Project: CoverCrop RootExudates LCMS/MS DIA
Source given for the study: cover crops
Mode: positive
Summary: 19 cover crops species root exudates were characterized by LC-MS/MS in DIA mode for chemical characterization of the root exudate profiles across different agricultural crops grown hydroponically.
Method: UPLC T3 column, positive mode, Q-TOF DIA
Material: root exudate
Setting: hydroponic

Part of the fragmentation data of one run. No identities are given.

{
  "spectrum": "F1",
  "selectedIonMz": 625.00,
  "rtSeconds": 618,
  "mass": [201.0469, 279.0945, 340.3940, 341.3974, 361.2721, 365.1457, 371.1628, 385.2921, 463.2812, 487.2312, 507.3076, 527.2617, 551.3439, 595.3759],
  "int": [6, 6, 100, 24, 8, 13, 32, 6, 7, 9, 8, 8, 10, 12]
}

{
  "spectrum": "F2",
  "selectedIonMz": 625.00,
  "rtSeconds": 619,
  "mass": [201.0470, 279.0948, 340.3939, 341.3976, 361.2719, 365.1463, 371.1628, 385.2928, 463.2801, 487.2318, 507.3096, 527.2619, 551.3395, 595.3738],
  "int": [5, 5, 100, 25, 9, 9, 25, 6, 6, 8, 8, 6, 8, 7]
}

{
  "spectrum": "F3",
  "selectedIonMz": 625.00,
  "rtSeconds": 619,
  "mass": [279.0943, 340.3940, 341.3977, 361.2717, 365.1456, 371.1627, 385.2925, 463.2832, 487.2311, 507.3083, 527.2623, 529.3156, 551.3355, 595.3746],
  "int": [5, 100, 24, 13, 8, 21, 6, 6, 9, 7, 5, 5, 6, 6]
}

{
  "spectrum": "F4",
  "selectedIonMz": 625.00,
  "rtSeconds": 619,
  "mass": [279.0947, 340.3939, 341.3975, 361.2713, 365.1460, 371.1627, 385.2927, 463.2810, 485.2895, 487.2317, 507.3074, 529.3147, 551.3386, 595.3698],
  "int": [6, 100, 24, 21, 8, 22, 7, 6, 6, 11, 8, 6, 7, 7]
}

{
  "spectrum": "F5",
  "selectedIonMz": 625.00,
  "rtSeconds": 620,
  "mass": [279.0934, 340.3939, 341.3977, 361.2713, 362.2757, 365.1458, 371.1631, 385.2920, 463.2861, 487.2317, 507.3083, 529.3157, 551.3348, 595.3675],
  "int": [6, 100, 23, 31, 6, 9, 26, 10, 8, 15, 8, 7, 8, 7]
}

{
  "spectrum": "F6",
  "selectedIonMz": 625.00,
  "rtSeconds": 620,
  "mass": [201.0470, 279.0939, 340.3941, 341.3976, 361.2715, 362.2747, 365.1465, 371.1631, 385.2925, 487.2317, 507.3087, 529.3165, 551.3320, 595.3676],
  "int": [9, 9, 100, 23, 45, 9, 10, 28, 12, 20, 9, 7, 7, 8]
}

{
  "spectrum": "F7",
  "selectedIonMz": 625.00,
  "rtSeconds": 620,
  "mass": [201.0466, 279.0941, 340.3943, 341.2665, 341.3974, 361.2713, 362.2743, 365.1466, 371.1630, 385.2925, 443.2407, 487.2319, 507.3051, 551.3365],
  "int": [10, 11, 100, 9, 24, 56, 12, 12, 33, 16, 9, 26, 8, 10]
}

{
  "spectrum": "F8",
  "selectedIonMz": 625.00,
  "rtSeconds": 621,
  "mass": [201.0468, 279.0939, 340.3942, 341.2669, 341.3983, 361.2721, 362.2752, 365.1464, 371.1633, 385.2926, 443.2406, 487.2317, 507.3151, 551.3387],
  "int": [13, 15, 100, 11, 24, 67, 14, 13, 42, 22, 12, 33, 12, 11]
}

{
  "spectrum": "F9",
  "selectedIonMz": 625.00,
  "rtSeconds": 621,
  "mass": [98.9620, 201.0472, 279.0939, 340.3946, 341.2671, 341.3983, 361.2720, 362.2755, 365.1464, 371.1633, 385.2928, 443.2413, 479.2647, 487.2314],
  "int": [14, 17, 17, 100, 14, 23, 77, 17, 16, 44, 28, 16, 20, 40]
}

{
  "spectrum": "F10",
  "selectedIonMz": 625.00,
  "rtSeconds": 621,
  "mass": [98.9617, 201.0462, 279.0948, 340.3948, 341.2670, 341.3980, 361.2719, 362.2752, 365.1473, 371.1631, 385.2927, 443.2417, 479.2631, 487.2319],
  "int": [17, 21, 22, 100, 17, 23, 88, 19, 16, 50, 41, 17, 33, 42]
}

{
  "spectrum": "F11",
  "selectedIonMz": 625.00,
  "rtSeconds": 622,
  "mass": [98.9619, 201.0471, 279.0942, 340.3943, 341.2671, 341.3974, 361.2717, 362.2754, 371.1630, 385.2930, 399.2754, 438.2886, 479.2630, 487.2318],
  "int": [22, 29, 29, 95, 20, 20, 100, 22, 55, 55, 30, 21, 47, 42]
}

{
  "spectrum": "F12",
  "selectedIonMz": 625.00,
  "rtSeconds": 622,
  "mass": [98.9615, 201.0477, 279.0941, 340.3945, 341.2678, 361.2719, 362.2749, 371.1629, 385.2930, 399.2725, 438.2877, 479.2635, 487.2330, 551.3533],
  "int": [22, 28, 28, 83, 25, 100, 21, 51, 66, 33, 23, 49, 41, 18]
}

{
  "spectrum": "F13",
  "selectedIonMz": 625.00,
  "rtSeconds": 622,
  "mass": [98.9619, 201.0468, 279.0937, 340.3940, 341.2682, 361.2714, 362.2751, 371.1628, 385.2925, 399.2746, 438.2869, 479.2625, 487.2322, 551.3539],
  "int": [27, 30, 32, 78, 27, 100, 22, 53, 86, 40, 30, 57, 33, 23]
}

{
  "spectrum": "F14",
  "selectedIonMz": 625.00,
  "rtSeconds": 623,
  "mass": [98.9615, 201.0464, 279.0947, 340.3936, 341.2667, 355.2823, 361.2720, 371.1633, 385.2922, 399.2759, 438.2870, 479.2621, 487.2317, 551.3560],
  "int": [29, 34, 36, 71, 32, 26, 100, 53, 100, 38, 34, 48, 28, 24]
}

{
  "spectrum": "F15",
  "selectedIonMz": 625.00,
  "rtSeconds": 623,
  "mass": [98.9619, 201.0472, 279.0942, 340.3943, 341.2672, 355.2817, 361.2716, 371.1627, 385.2929, 399.2733, 429.3181, 438.2871, 479.2632, 487.2331],
  "int": [30, 32, 40, 62, 27, 30, 100, 48, 100, 23, 36, 34, 38, 21]
}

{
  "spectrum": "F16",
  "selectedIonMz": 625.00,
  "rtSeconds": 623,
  "mass": [98.9615, 186.1861, 201.0471, 279.0935, 340.3938, 355.2827, 361.2712, 371.1631, 385.2928, 399.3052, 429.3185, 438.2870, 443.3014, 455.2407],
  "int": [31, 27, 44, 41, 58, 38, 100, 50, 100, 28, 62, 44, 40, 31]
}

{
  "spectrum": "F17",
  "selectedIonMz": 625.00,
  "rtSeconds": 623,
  "mass": [98.9614, 186.1856, 201.0465, 279.0940, 340.3933, 355.2826, 361.2716, 371.1629, 385.2920, 399.3065, 429.3187, 438.2862, 443.3025, 455.2401],
  "int": [31, 30, 39, 40, 47, 37, 100, 42, 92, 28, 95, 39, 57, 42]
}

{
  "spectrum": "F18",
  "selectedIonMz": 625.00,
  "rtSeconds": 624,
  "mass": [98.9616, 186.1855, 201.0465, 279.0941, 340.3947, 355.2821, 361.2711, 371.1635, 385.2922, 429.3187, 430.3206, 438.2876, 443.3029, 455.2404],
  "int": [24, 25, 29, 30, 34, 33, 74, 30, 70, 100, 20, 33, 57, 40]
}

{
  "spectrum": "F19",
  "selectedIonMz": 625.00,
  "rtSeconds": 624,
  "mass": [98.9612, 201.0464, 279.0934, 340.3939, 355.2819, 361.2709, 371.1629, 385.2924, 429.3184, 430.3215, 438.2879, 443.3017, 455.2402, 473.3433],
  "int": [20, 24, 26, 26, 26, 60, 23, 62, 100, 22, 28, 50, 35, 22]
}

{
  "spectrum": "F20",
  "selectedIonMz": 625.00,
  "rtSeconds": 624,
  "mass": [98.9619, 201.0466, 279.0937, 340.3941, 355.2823, 361.2710, 385.2926, 429.3185, 430.3220, 438.2876, 443.3012, 455.2407, 473.3440, 609.3400],
  "int": [20, 22, 22, 21, 22, 46, 59, 100, 20, 23, 38, 24, 30, 22]
}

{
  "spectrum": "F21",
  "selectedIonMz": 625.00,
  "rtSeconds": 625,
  "mass": [98.9614, 201.0467, 279.0933, 340.3941, 355.2820, 361.2717, 385.2924, 399.3073, 429.3186, 430.3220, 438.2864, 443.2997, 473.3435, 609.3400],
  "int": [19, 21, 24, 19, 22, 36, 56, 21, 100, 22, 22, 23, 46, 29]
}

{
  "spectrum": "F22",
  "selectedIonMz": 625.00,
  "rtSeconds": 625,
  "mass": [98.9615, 201.0464, 279.0937, 355.2824, 361.2708, 385.2918, 399.3090, 429.3185, 430.3223, 438.2863, 443.3333, 473.3441, 487.3249, 609.3391],
  "int": [21, 22, 26, 20, 26, 56, 24, 100, 23, 23, 19, 62, 22, 26]
}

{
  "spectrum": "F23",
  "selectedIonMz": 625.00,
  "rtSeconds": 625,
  "mass": [98.9615, 201.0467, 279.0938, 355.2816, 361.2715, 385.2924, 395.1837, 399.3080, 429.3183, 430.3226, 443.3319, 473.3440, 487.3279, 517.3710],
  "int": [22, 25, 26, 21, 20, 52, 20, 26, 100, 21, 24, 76, 38, 24]
}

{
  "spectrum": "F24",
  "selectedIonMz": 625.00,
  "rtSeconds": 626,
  "mass": [201.0472, 279.0941, 309.2039, 355.2824, 382.4411, 385.2919, 395.1843, 399.3073, 429.3182, 430.3220, 443.3334, 473.3444, 487.3275, 517.3693],
  "int": [26, 23, 25, 21, 24, 43, 27, 28, 100, 21, 22, 82, 39, 33]
}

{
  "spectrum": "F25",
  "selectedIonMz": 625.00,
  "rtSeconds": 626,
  "mass": [201.0471, 279.0942, 309.2043, 382.4411, 385.2920, 395.1844, 399.3087, 429.3190, 430.3226, 443.3323, 473.3443, 487.3311, 517.3704, 561.3957],
  "int": [23, 24, 31, 33, 31, 27, 32, 100, 21, 24, 73, 40, 41, 21]
}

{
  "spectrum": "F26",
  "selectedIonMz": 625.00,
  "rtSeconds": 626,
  "mass": [201.0463, 279.0935, 309.2040, 355.2816, 382.4399, 385.2923, 395.1837, 399.3076, 429.3182, 443.3331, 473.3442, 487.3299, 517.3698, 561.3956],
  "int": [22, 22, 36, 22, 30, 27, 34, 34, 100, 26, 77, 29, 50, 25]
}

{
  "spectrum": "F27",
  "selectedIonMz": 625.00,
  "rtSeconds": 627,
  "mass": [279.0942, 297.2402, 309.2039, 355.2821, 382.4404, 395.1842, 399.3080, 425.2163, 429.3185, 443.3338, 473.3443, 487.3560, 517.3704, 561.3972],
  "int": [23, 27, 37, 27, 27, 37, 37, 24, 100, 32, 78, 23, 59, 38]
}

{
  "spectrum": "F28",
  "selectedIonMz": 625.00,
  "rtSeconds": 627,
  "mass": [201.0468, 297.2406, 309.2032, 355.2827, 395.1841, 399.3078, 425.2150, 429.3187, 443.3337, 455.2405, 473.3446, 517.3702, 531.3581, 561.3967],
  "int": [29, 32, 29, 32, 44, 43, 59, 98, 37, 32, 100, 62, 37, 50]
}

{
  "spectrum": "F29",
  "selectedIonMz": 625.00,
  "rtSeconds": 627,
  "mass": [297.2404, 355.2812, 395.1835, 399.3081, 425.2144, 429.3178, 443.3336, 455.2399, 473.3441, 487.3563, 517.3702, 531.3569, 561.3961, 605.4213],
  "int": [26, 29, 38, 39, 100, 77, 39, 35, 87, 28, 57, 37, 46, 29]
}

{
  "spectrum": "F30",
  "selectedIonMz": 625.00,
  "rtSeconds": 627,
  "mass": [279.0942, 365.1937, 395.1843, 399.3080, 425.2146, 426.2181, 429.3183, 443.3333, 455.2403, 473.3439, 517.3699, 531.3614, 561.3955, 605.4221],
  "int": [17, 22, 23, 23, 100, 20, 40, 26, 24, 50, 36, 24, 28, 19]
}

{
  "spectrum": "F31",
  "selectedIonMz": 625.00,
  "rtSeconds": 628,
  "mass": [355.2822, 365.1936, 395.1837, 399.3080, 425.2146, 426.2174, 429.3183, 443.3338, 455.2408, 473.3448, 487.3589, 517.3708, 561.3966, 605.4233],
  "int": [12, 22, 15, 17, 100, 20, 24, 19, 21, 34, 13, 26, 19, 15]
}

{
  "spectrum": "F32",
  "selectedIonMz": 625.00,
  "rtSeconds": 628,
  "mass": [341.2663, 365.1936, 399.3080, 425.2145, 426.2184, 429.3191, 443.3336, 455.2407, 473.3446, 487.3594, 517.3704, 561.3964, 575.3962, 605.4216],
  "int": [13, 22, 14, 100, 21, 17, 18, 21, 27, 13, 24, 18, 13, 12]
}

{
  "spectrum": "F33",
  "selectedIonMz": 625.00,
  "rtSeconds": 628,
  "mass": [341.2667, 365.1931, 395.1840, 399.3080, 425.2152, 426.2185, 429.3184, 443.3342, 455.2408, 473.3444, 487.3598, 517.3708, 561.3970, 605.4229],
  "int": [25, 22, 10, 16, 100, 20, 13, 18, 25, 23, 14, 24, 17, 13]
}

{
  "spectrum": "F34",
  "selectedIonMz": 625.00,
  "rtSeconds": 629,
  "mass": [341.2665, 365.1934, 399.3081, 425.2150, 426.2180, 429.3182, 443.3346, 455.2406, 473.3443, 487.3602, 517.3702, 561.3967, 575.3966, 605.4230],
  "int": [57, 23, 22, 100, 20, 15, 26, 37, 26, 22, 27, 22, 17, 17]
}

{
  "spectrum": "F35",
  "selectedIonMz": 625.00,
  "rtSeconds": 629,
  "mass": [341.2665, 342.2701, 365.1935, 399.3078, 425.2150, 443.3341, 455.2409, 473.3445, 487.3603, 517.3711, 531.3851, 561.3967, 575.4044, 605.4230],
  "int": [100, 19, 17, 27, 75, 30, 47, 25, 27, 29, 17, 28, 17, 21]
}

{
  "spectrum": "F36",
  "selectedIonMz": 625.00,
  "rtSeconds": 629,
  "mass": [341.2665, 342.2699, 399.3080, 425.2148, 443.3346, 455.2406, 473.3439, 487.3596, 517.3704, 531.3864, 561.3973, 575.4068, 605.4224, 619.4254],
  "int": [100, 19, 22, 32, 24, 37, 16, 21, 20, 16, 19, 13, 17, 14]
}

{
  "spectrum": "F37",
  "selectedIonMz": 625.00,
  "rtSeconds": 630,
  "mass": [341.2667, 342.2704, 399.3084, 425.2154, 443.3341, 455.2409, 473.3441, 487.3599, 517.3701, 531.3851, 561.3961, 575.4089, 605.4230, 619.4287],
  "int": [100, 18, 19, 13, 22, 29, 13, 21, 16, 15, 16, 11, 14, 11]
}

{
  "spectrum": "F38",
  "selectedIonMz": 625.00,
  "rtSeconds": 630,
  "mass": [341.2665, 342.2704, 385.2921, 399.3080, 429.3179, 443.3341, 455.2409, 487.3599, 517.3697, 531.3857, 561.3965, 575.4100, 605.4216, 619.4353],
  "int": [100, 19, 15, 22, 12, 28, 27, 23, 15, 19, 17, 16, 14, 12]
}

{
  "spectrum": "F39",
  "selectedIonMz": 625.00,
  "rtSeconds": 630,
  "mass": [341.2663, 342.2698, 385.2918, 399.3087, 429.3177, 443.3341, 455.2403, 487.3591, 517.3698, 531.3853, 561.3959, 575.4119, 605.4230, 619.4363],
  "int": [100, 18, 42, 26, 16, 40, 26, 31, 15, 28, 17, 23, 18, 17]
}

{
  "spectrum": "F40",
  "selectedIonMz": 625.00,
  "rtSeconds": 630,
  "mass": [341.2665, 355.2828, 376.3180, 385.2928, 386.2956, 399.3083, 429.3187, 443.3336, 455.2401, 487.3602, 531.3849, 561.3969, 575.4116, 619.4355],
  "int": [76, 19, 24, 100, 20, 29, 22, 50, 25, 41, 32, 20, 28, 24]
}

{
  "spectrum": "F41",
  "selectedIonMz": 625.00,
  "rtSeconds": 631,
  "mass": [341.2662, 355.2809, 376.3181, 385.2922, 386.2958, 399.3081, 429.3176, 443.3336, 455.2407, 487.3599, 531.2583, 531.3844, 575.4113, 619.4370],
  "int": [26, 11, 17, 100, 21, 16, 16, 29, 11, 25, 10, 18, 17, 14]
}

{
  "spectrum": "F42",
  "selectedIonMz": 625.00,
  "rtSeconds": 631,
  "mass": [201.0469, 341.2662, 355.2821, 376.3186, 385.2928, 386.2962, 399.3087, 429.3186, 443.3343, 487.3603, 531.2584, 531.3851, 575.4130, 619.4380],
  "int": [6, 9, 7, 13, 100, 20, 10, 14, 17, 15, 8, 12, 11, 10]
}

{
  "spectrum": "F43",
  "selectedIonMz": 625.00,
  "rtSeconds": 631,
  "mass": [133.0869, 279.0943, 355.2822, 376.3189, 385.2924, 386.2958, 399.3088, 429.3191, 443.3336, 487.3600, 531.2576, 531.3848, 575.4122, 619.4373],
  "int": [4, 5, 7, 10, 100, 20, 8, 19, 13, 14, 7, 10, 9, 8]
}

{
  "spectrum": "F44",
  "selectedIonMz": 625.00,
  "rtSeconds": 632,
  "mass": [133.0870, 355.2825, 376.3188, 385.2923, 386.2958, 399.3076, 429.3185, 430.3223, 443.3341, 487.3602, 531.2577, 531.3861, 575.4119, 619.4368],
  "int": [4, 6, 7, 100, 20, 7, 31, 7, 11, 13, 8, 10, 8, 7]
}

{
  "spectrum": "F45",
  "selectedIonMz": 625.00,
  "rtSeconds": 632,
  "mass": [355.2820, 376.3185, 385.2925, 386.2959, 399.3083, 429.3188, 430.3222, 443.3338, 473.3444, 487.3600, 531.2581, 531.3853, 575.4115, 619.4373],
  "int": [7, 6, 100, 21, 8, 59, 14, 12, 7, 13, 9, 11, 9, 8]
}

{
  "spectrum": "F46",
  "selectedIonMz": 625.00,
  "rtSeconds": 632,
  "mass": [279.0943, 355.2822, 385.2926, 386.2963, 399.3077, 429.3188, 430.3224, 443.3340, 473.3438, 487.3607, 531.2581, 531.3850, 575.4122, 619.4374],
  "int": [5, 8, 86, 17, 8, 100, 23, 12, 12, 13, 12, 13, 11, 8]
}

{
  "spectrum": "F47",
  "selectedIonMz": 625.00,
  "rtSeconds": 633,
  "mass": [355.2827, 385.2928, 386.2960, 399.3080, 429.3190, 430.3226, 431.3243, 443.3341, 473.3446, 487.3599, 531.2579, 531.3858, 575.4122, 619.4382],
  "int": [5, 39, 8, 6, 100, 23, 4, 8, 17, 9, 8, 9, 8, 7]
}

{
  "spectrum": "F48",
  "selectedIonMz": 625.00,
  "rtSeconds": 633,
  "mass": [355.2823, 385.2922, 399.3080, 429.3184, 430.3219, 443.3340, 473.3443, 474.3481, 487.3595, 517.3698, 531.2573, 531.3848, 575.4124, 619.4377],
  "int": [4, 19, 5, 100, 23, 7, 27, 6, 7, 4, 7, 7, 7, 6]
}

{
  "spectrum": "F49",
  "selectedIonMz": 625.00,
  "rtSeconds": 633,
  "mass": [355.2820, 385.2924, 399.3082, 429.3188, 430.3223, 443.3346, 473.3449, 474.3486, 487.3593, 517.3704, 531.2581, 531.3848, 575.4125, 619.4380],
  "int": [4, 9, 5, 100, 23, 7, 45, 11, 6, 8, 8, 6, 7, 6]
}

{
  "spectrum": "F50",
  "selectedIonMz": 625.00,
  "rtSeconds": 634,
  "mass": [133.0868, 385.2922, 399.3079, 429.3188, 430.3221, 443.3339, 473.3447, 474.3485, 487.3602, 517.3708, 531.2580, 531.3856, 575.4120, 619.4381],
  "int": [5, 5, 6, 100, 23, 7, 76, 19, 8, 18, 8, 7, 7, 7]
}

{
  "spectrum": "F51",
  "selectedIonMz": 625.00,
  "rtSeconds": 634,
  "mass": [399.3085, 429.3190, 430.3223, 443.3349, 473.3452, 474.3489, 487.3606, 517.3713, 518.3748, 531.2589, 531.3852, 561.3972, 575.4118, 619.4380],
  "int": [6, 73, 16, 7, 100, 24, 7, 33, 9, 8, 6, 9, 7, 6]
}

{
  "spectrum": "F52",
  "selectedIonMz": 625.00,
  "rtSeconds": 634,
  "mass": [133.0864, 399.3085, 429.3188, 430.3224, 443.3344, 473.3450, 474.3488, 487.3609, 517.3712, 518.3746, 531.2586, 561.3972, 575.4129, 605.4233],
  "int": [6, 6, 43, 9, 7, 100, 25, 7, 49, 13, 7, 17, 6, 6]
}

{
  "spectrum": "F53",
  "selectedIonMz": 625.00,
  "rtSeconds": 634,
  "mass": [133.0868, 429.3190, 443.3343, 473.3452, 474.3486, 487.3599, 517.3715, 518.3754, 531.2592, 531.3851, 561.3976, 562.4008, 575.4129, 605.4234],
  "int": [8, 26, 7, 100, 24, 7, 77, 19, 7, 6, 33, 10, 6, 13]
}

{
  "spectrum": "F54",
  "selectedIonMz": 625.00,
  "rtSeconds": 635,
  "mass": [133.0867, 429.3189, 443.3342, 473.3450, 474.3488, 487.3606, 517.3712, 518.3750, 531.3855, 561.3975, 562.4008, 575.4122, 605.4237, 606.4272],
  "int": [10, 16, 8, 85, 21, 8, 100, 26, 7, 57, 16, 7, 25, 8]
}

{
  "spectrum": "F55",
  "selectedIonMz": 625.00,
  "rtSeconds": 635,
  "mass": [133.0868, 429.3187, 443.3344, 473.3453, 474.3489, 487.3606, 517.3715, 518.3748, 531.3859, 561.3976, 562.4007, 575.4131, 605.4237, 606.4273],
  "int": [12, 9, 9, 57, 14, 8, 100, 26, 7, 78, 22, 7, 42, 13]
}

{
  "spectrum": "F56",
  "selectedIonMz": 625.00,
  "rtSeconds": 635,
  "mass": [89.0598, 133.0860, 443.3344, 473.3446, 474.3478, 487.3595, 517.3708, 518.3744, 531.3843, 561.3970, 562.3997, 577.3713, 605.4230, 606.4264],
  "int": [7, 13, 10, 35, 8, 9, 94, 25, 7, 100, 29, 8, 67, 21]
}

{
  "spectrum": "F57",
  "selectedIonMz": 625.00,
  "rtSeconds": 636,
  "mass": [89.0600, 133.0865, 177.1124, 443.3337, 473.3447, 487.3597, 517.3710, 518.3748, 531.3853, 561.3971, 562.4003, 577.3719, 605.4234, 606.4272],
  "int": [8, 14, 8, 9, 18, 9, 70, 18, 8, 100, 29, 8, 85, 27]
}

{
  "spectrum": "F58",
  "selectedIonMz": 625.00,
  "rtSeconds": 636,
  "mass": [89.0602, 133.0866, 443.3340, 473.3446, 487.3600, 517.3710, 518.3749, 531.3855, 561.3975, 562.4006, 575.4127, 605.4238, 606.4270, 621.3984],
  "int": [10, 18, 11, 10, 11, 49, 12, 10, 95, 26, 9, 100, 30, 9]
}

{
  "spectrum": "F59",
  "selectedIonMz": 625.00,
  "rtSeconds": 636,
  "mass": [89.0599, 133.0863, 177.1122, 443.3335, 487.3606, 517.3710, 531.3858, 561.3968, 562.3996, 575.4122, 605.4229, 606.4268, 619.4384, 621.3979],
  "int": [10, 19, 10, 13, 13, 30, 12, 78, 22, 11, 100, 32, 9, 9]
}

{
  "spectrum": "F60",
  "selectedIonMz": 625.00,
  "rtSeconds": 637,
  "mass": [89.0601, 133.0865, 177.1124, 399.3086, 443.3349, 487.3607, 517.3715, 531.3856, 561.3973, 562.4004, 575.4119, 605.4235, 606.4270, 619.4387],
  "int": [11, 21, 11, 11, 18, 17, 20, 16, 62, 18, 15, 100, 31, 12]
}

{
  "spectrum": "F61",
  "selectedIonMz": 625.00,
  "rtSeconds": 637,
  "mass": [89.0601, 133.0868, 177.1121, 399.3076, 443.3346, 487.3606, 517.3700, 531.3853, 561.3970, 562.4003, 575.4117, 605.4236, 606.4263, 619.4380],
  "int": [15, 29, 14, 17, 27, 27, 15, 25, 50, 13, 24, 100, 30, 23]
}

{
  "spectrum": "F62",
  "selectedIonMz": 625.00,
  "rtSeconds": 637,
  "mass": [133.0865, 201.0468, 279.0940, 311.2943, 355.2829, 399.3088, 443.3341, 487.3601, 531.3852, 561.3966, 575.4129, 605.4227, 606.4258, 619.4399],
  "int": [39, 20, 22, 30, 23, 32, 50, 53, 47, 44, 48, 100, 30, 42]
}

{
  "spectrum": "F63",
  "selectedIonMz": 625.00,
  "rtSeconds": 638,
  "mass": [133.0870, 201.0471, 279.0943, 311.2949, 355.2822, 399.3083, 443.3341, 487.3600, 531.3854, 532.3281, 561.3970, 575.4118, 605.4230, 619.4384],
  "int": [52, 43, 41, 100, 39, 55, 86, 98, 85, 40, 39, 78, 81, 75]
}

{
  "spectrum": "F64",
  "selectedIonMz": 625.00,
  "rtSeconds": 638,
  "mass": [98.9616, 133.0869, 201.0463, 279.0938, 311.2943, 355.2815, 399.3084, 443.3333, 487.3603, 531.3844, 532.3275, 575.4119, 605.4229, 619.4374],
  "int": [25, 25, 32, 31, 100, 24, 35, 52, 60, 59, 44, 54, 26, 49]
}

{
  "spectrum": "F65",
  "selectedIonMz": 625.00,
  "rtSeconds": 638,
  "mass": [98.9615, 201.0462, 279.0944, 311.2951, 312.2982, 355.2825, 399.3085, 443.3339, 487.3609, 531.3860, 532.3279, 533.3377, 575.4123, 619.4377],
  "int": [19, 24, 27, 100, 20, 20, 26, 41, 50, 47, 42, 21, 46, 40]
}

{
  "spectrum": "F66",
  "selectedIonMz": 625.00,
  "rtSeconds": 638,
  "mass": [98.9613, 201.0468, 279.0943, 311.2943, 312.2974, 355.2822, 399.3080, 443.3339, 487.3606, 531.3847, 532.3279, 533.3367, 575.4118, 619.4379],
  "int": [23, 28, 27, 100, 20, 20, 26, 39, 52, 49, 46, 19, 46, 41]
}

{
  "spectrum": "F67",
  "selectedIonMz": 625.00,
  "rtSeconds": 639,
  "mass": [98.9618, 201.0467, 279.0934, 311.2950, 355.2815, 385.1795, 399.3086, 443.3340, 487.3606, 531.3859, 532.3293, 533.3391, 575.4119, 619.4381],
  "int": [26, 29, 32, 100, 24, 21, 29, 46, 54, 56, 44, 24, 57, 53]
}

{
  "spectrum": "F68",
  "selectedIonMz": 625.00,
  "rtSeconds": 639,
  "mass": [98.9619, 201.0467, 279.0936, 311.2944, 355.2816, 385.1782, 399.3078, 443.3342, 487.3603, 531.3852, 532.3281, 533.3385, 575.4121, 619.4383],
  "int": [44, 47, 49, 100, 47, 40, 48, 69, 86, 87, 42, 35, 89, 85]
}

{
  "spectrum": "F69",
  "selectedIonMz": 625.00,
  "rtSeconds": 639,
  "mass": [98.9617, 201.0464, 279.0944, 311.2947, 355.2821, 385.1790, 399.3103, 443.3334, 473.3434, 487.3602, 531.3851, 575.2841, 575.4116, 619.4377],
  "int": [47, 58, 64, 59, 48, 45, 51, 69, 32, 74, 87, 37, 100, 87]
}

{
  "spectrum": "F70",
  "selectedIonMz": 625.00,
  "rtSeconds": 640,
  "mass": [98.9618, 201.0468, 279.0937, 355.2827, 385.1779, 399.3076, 443.3340, 473.3440, 487.3590, 531.3858, 533.3447, 575.2847, 575.4117, 619.4380],
  "int": [60, 71, 72, 62, 49, 49, 75, 41, 81, 89, 40, 57, 100, 92]
}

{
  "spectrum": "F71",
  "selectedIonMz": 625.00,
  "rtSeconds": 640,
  "mass": [98.9615, 201.0468, 279.0938, 355.2820, 385.1780, 399.3076, 419.3127, 443.3334, 473.3424, 487.3588, 531.3854, 575.2841, 575.4122, 619.4382],
  "int": [60, 72, 71, 73, 52, 48, 45, 73, 51, 83, 87, 91, 100, 95]
}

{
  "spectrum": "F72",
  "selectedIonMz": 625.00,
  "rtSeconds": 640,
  "mass": [98.9617, 201.0470, 279.0939, 355.2823, 385.1791, 399.3083, 419.3128, 443.3330, 473.3434, 487.3591, 531.3860, 575.2841, 575.4112, 619.4379],
  "int": [49, 58, 63, 69, 50, 39, 40, 65, 48, 69, 69, 100, 77, 71]
}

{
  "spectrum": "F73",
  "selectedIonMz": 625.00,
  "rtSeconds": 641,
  "mass": [98.9619, 201.0466, 279.0933, 355.2825, 385.1790, 399.3087, 441.2654, 443.3330, 473.3439, 487.3589, 531.3852, 575.2842, 575.4109, 619.4375],
  "int": [44, 59, 55, 71, 40, 32, 45, 50, 46, 53, 55, 100, 56, 58]
}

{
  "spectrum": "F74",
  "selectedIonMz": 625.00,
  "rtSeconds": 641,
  "mass": [98.9617, 201.0467, 279.0937, 355.2820, 385.1785, 399.3085, 441.2651, 443.3337, 473.3426, 487.3596, 531.3852, 575.2836, 575.4114, 619.4380],
  "int": [38, 41, 43, 79, 32, 32, 69, 34, 43, 44, 45, 100, 47, 42]
}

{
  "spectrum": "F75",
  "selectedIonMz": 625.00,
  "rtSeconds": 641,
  "mass": [98.9618, 201.0461, 279.0942, 355.2818, 385.1783, 399.3077, 441.2644, 473.3430, 487.3586, 531.3832, 575.2832, 575.4110, 576.2866, 619.4370],
  "int": [34, 39, 43, 76, 29, 27, 72, 36, 31, 34, 100, 35, 23, 34]
}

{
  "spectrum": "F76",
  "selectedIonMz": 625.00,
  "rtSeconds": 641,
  "mass": [98.9618, 201.0468, 279.0941, 355.2818, 385.1800, 399.3073, 441.2652, 443.3339, 473.3435, 531.3841, 575.2834, 575.4119, 576.2873, 619.4393],
  "int": [30, 29, 29, 73, 25, 24, 77, 23, 37, 27, 100, 27, 23, 26]
}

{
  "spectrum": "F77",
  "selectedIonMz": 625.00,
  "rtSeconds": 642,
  "mass": [98.9621, 201.0463, 279.0938, 355.2819, 385.1786, 399.3087, 441.2648, 473.3439, 480.4415, 531.3845, 575.2836, 575.4103, 576.2868, 619.4376],
  "int": [27, 31, 30, 73, 24, 26, 66, 37, 23, 23, 100, 25, 23, 22]
}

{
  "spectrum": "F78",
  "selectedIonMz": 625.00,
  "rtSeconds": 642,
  "mass": [98.9620, 201.0467, 279.0935, 355.2818, 385.1778, 399.3075, 441.2641, 443.3332, 473.3437, 480.4409, 531.3817, 575.2834, 575.4106, 576.2864],
  "int": [23, 25, 25, 70, 20, 26, 45, 17, 36, 35, 18, 100, 20, 23]
}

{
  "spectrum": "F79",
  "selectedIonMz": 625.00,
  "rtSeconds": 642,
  "mass": [98.9617, 201.0468, 279.0936, 355.2823, 385.1802, 399.3085, 441.2644, 443.3324, 473.3437, 480.4417, 531.3832, 575.2842, 576.2864, 619.4356],
  "int": [21, 24, 27, 62, 22, 30, 29, 16, 33, 40, 15, 100, 24, 17]
}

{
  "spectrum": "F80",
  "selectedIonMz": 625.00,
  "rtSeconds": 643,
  "mass": [98.9616, 201.0471, 279.0939, 355.2824, 374.3035, 375.2902, 385.1795, 399.3082, 441.2661, 443.3329, 473.3427, 480.4409, 575.2839, 576.2873],
  "int": [23, 26, 24, 62, 16, 16, 20, 34, 15, 15, 34, 32, 100, 24]
}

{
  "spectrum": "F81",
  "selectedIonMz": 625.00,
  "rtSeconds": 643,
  "mass": [98.9616, 201.0465, 279.0941, 355.2818, 374.3029, 385.1775, 399.3079, 443.3343, 467.3076, 473.3434, 480.4413, 575.2842, 575.4102, 576.2864],
  "int": [20, 25, 29, 58, 20, 19, 39, 18, 15, 34, 22, 100, 14, 23]
}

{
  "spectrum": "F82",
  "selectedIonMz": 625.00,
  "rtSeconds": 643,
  "mass": [98.9615, 201.0466, 279.0941, 355.2822, 374.3029, 375.2917, 385.1794, 399.3074, 443.3341, 467.3072, 473.3431, 489.3235, 575.2841, 576.2881],
  "int": [21, 24, 26, 56, 20, 16, 18, 40, 21, 16, 35, 14, 100, 25]
}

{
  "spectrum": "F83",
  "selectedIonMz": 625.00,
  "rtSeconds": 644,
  "mass": [98.9618, 201.0469, 279.0934, 355.2820, 374.3036, 375.2913, 385.1792, 399.3086, 443.3330, 467.3077, 473.3435, 489.3219, 575.2839, 576.2880],
  "int": [22, 26, 26, 54, 18, 18, 21, 45, 23, 18, 33, 15, 100, 24]
}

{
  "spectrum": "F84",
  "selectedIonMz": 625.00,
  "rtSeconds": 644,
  "mass": [98.9616, 201.0473, 256.2641, 279.0935, 355.2822, 374.3029, 385.1784, 399.3074, 443.3335, 467.3072, 473.3422, 489.3193, 575.2835, 576.2864],
  "int": [23, 28, 17, 26, 56, 18, 21, 46, 27, 21, 32, 17, 100, 24]
}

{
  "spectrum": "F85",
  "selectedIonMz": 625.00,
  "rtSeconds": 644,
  "mass": [98.9615, 201.0467, 256.2639, 279.0937, 355.2819, 374.3024, 385.1791, 399.3085, 443.3344, 467.3076, 473.3428, 489.3200, 575.2839, 576.2886],
  "int": [25, 27, 21, 26, 57, 22, 22, 49, 34, 27, 33, 23, 100, 25]
}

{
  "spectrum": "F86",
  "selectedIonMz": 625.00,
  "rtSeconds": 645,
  "mass": [98.9619, 201.0463, 256.2643, 279.0939, 355.2824, 374.3033, 385.1786, 399.3080, 443.3323, 467.3068, 473.3433, 487.3587, 489.3213, 575.2833],
  "int": [26, 33, 28, 33, 54, 40, 26, 52, 38, 37, 39, 27, 32, 100]
}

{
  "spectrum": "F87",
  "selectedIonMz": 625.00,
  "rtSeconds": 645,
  "mass": [98.9615, 201.0464, 256.2643, 279.0939, 355.2818, 374.3032, 385.1780, 399.3080, 443.3329, 467.3067, 473.3434, 487.3597, 489.3228, 575.2836],
  "int": [29, 36, 29, 38, 49, 64, 27, 59, 47, 44, 36, 29, 38, 100]
}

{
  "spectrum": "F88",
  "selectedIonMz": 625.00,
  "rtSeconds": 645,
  "mass": [98.9614, 201.0470, 279.0941, 355.2819, 374.3032, 375.2984, 385.1779, 399.3080, 443.3327, 467.3074, 473.3428, 487.3593, 489.3216, 575.2833],
  "int": [36, 50, 47, 54, 100, 36, 33, 71, 56, 64, 40, 42, 45, 97]
}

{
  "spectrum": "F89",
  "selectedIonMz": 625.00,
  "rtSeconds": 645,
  "mass": [98.9618, 201.0467, 279.0938, 355.2822, 374.3031, 375.2996, 399.3080, 443.3340, 467.3077, 473.3423, 487.3604, 489.3205, 531.3844, 575.2836],
  "int": [37, 43, 48, 36, 100, 36, 60, 54, 61, 33, 41, 36, 32, 74]
}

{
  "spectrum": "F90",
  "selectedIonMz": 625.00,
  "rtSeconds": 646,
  "mass": [98.9616, 201.0471, 279.0939, 374.3029, 375.3000, 385.1786, 399.3078, 443.3344, 467.3076, 467.8104, 473.3409, 487.3598, 531.3863, 575.2835],
  "int": [37, 42, 42, 100, 36, 38, 59, 50, 64, 31, 32, 43, 37, 52]
}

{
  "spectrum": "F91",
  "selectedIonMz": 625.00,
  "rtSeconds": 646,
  "mass": [98.9617, 201.0464, 279.0944, 374.3034, 375.2991, 385.1782, 399.3079, 443.3340, 467.3083, 467.8098, 487.3588, 531.3859, 575.2841, 575.4111],
  "int": [38, 38, 43, 100, 38, 37, 51, 53, 70, 34, 48, 37, 41, 35]
}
